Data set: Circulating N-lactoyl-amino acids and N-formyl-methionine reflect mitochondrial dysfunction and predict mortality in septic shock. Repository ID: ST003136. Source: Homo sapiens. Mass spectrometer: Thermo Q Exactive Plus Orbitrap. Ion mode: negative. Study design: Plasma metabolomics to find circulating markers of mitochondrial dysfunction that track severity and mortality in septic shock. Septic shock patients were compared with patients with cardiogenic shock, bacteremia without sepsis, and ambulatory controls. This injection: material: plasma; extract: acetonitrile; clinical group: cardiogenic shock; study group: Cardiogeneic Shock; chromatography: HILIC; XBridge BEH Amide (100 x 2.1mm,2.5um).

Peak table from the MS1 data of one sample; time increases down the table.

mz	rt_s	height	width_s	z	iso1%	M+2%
135.895	294	1.5e5	11	-	-	-
286.978	294	1.5e5	6	-	-	-
92.928	294	1.2e5	13	-	-	-
172.958	294	1.2e5	5	-	-	-
185.994	294	1.2e5	7	-	-	-
334.095	294	1.2e5	7	-	-	-
183.963	294	1.1e5	7	-	-	-
257.078	294	1.1e5	5	-	-	-
208.935	294	1.1e5	5	-	-	-
194.026	294	7.0e4	6	-	-	-
119.976	294	6.7e4	5	-	-	-
147.043	294	6.7e4	6	-	-	-
171.103	294	6.7e4	50	-	-	-
639.303	294	5.5e4	9	-	-	-
135.012	294	4.9e4	6	-	-	-
310.115	295	5.0e5	7	1	14	-
88.041	295	4.9e5	6	-	-	-
79.957	295	4.2e5	7	-	-	-
326.109	295	3.3e5	12	1	15	-
179.108	295	3.1e5	7	-	-	-
223.098	295	2.8e5	7	-	-	-
125.007	295	1.8e5	7	-	-	-
328.125	295	1.6e5	6	-	-	-
306.087	295	1.4e5	6	-	-	-
150.017	295	1.2e5	9	-	-	-
116.113	295	9.4e4	8	-	-	-
164.000	295	9.1e4	5	-	-	-
146.105	295	5.7e4	6	-	-	-
369.121	297	5.5e5	9	1	14	-
357.112	297	4.3e5	5	-	-	-
206.010	297	2.8e5	8	-	-	-
185.057	297	2.7e5	6	-	-	-
292.140	297	2.0e5	14	-	-	-
337.095	297	1.6e5	12	-	-	-
338.109	297	1.4e5	7	-	-	-
298.160	297	1.2e5	9	-	-	-
208.985	297	9.8e4	7	-	-	-
285.095	297	5.7e4	8	-	-	-
145.051	297	5.2e4	36	-	-	-
288.014	297	4.6e4	5	-	-	-
368.124	298	1.2e5	9	-	-	-
334.082	298	9.2e4	7	-	-	-
102.056	299	7.8e5	7	-	-	-
293.069	299	7.3e5	6	-	-	-
179.038	299	5.7e5	7	-	-	-
158.119	299	2.7e5	6	-	-	-
292.072	299	1.7e5	6	-	-	-
362.112	299	1.1e5	5	-	-	-
158.989	299	4.6e4	21	-	-	-
193.018	300	8.5e5	14	-	-	-
213.113	300	7.1e5	8	1	15	-
230.115	300	4.4e5	7	-	-	-
287.161	300	4.0e5	6	-	-	-
116.972	300	2.9e5	8	-	-	-
247.094	300	1.9e5	6	-	-	-
202.109	300	1.5e5	8	-	-	-
262.130	300	1.1e5	6	-	-	-
118.970	300	8.9e4	5	-	-	-
332.130	300	7.7e4	5	-	-	-
138.020	300	5.8e4	29	-	-	-
124.040	300	5.2e4	51	-	-	-
94.030	300	4.9e4	50	-	-	-
131.035	301	9.1e5	3	-	-	-
245.140	301	8.5e5	7	1	11	-
349.125	301	7.1e5	12	1	16	-
245.043	301	7.0e5	9	-	-	-
85.030	301	6.9e5	5	-	-	-
103.004	301	6.9e5	30	-	-	-
132.030	301	6.9e5	5	-	-	-
142.051	301	5.8e5	7	-	-	-
355.146	301	3.2e5	10	-	-	-
128.072	301	2.9e5	7	-	-	-
247.041	301	2.2e5	12	-	-	-
340.125	301	2.2e5	6	-	-	-
442.193	301	2.0e5	7	-	-	-
123.056	301	1.2e5	9	-	-	-
220.029	301	1.1e5	6	-	-	-
167.021	301	1.0e5	6	-	-	-
95.014	302	9.3e5	3	-	-	-
231.099	302	8.5e5	6	-	-	-
248.072	302	7.5e5	15	-	-	-
196.059	302	7.5e5	5	-	-	-
314.119	302	7.3e5	10	-	-	-
285.083	302	7.2e5	10	-	-	-
389.109	302	7.1e5	6	1	16	-
82.954	302	5.5e5	12	-	-	-
276.091	302	4.3e5	6	-	-	-
203.067	302	3.9e5	7	-	-	-
291.103	302	3.4e5	9	-	-	-
202.072	302	2.6e5	5	-	-	-
283.068	302	2.2e5	6	-	-	-
78.986	302	2.2e5	8	-	-	-
71.765	302	2.0e5	5	-	-	-
390.152	302	1.9e5	5	-	-	-
308.081	302	1.8e5	8	-	-	-
122.025	302	1.0e5	5	-	-	-
279.092	302	1.0e5	3	-	-	-
132.067	304	8.4e5	6	-	-	-
163.025	304	5.3e5	19	-	-	-
112.017	304	4.6e5	8	-	-	-
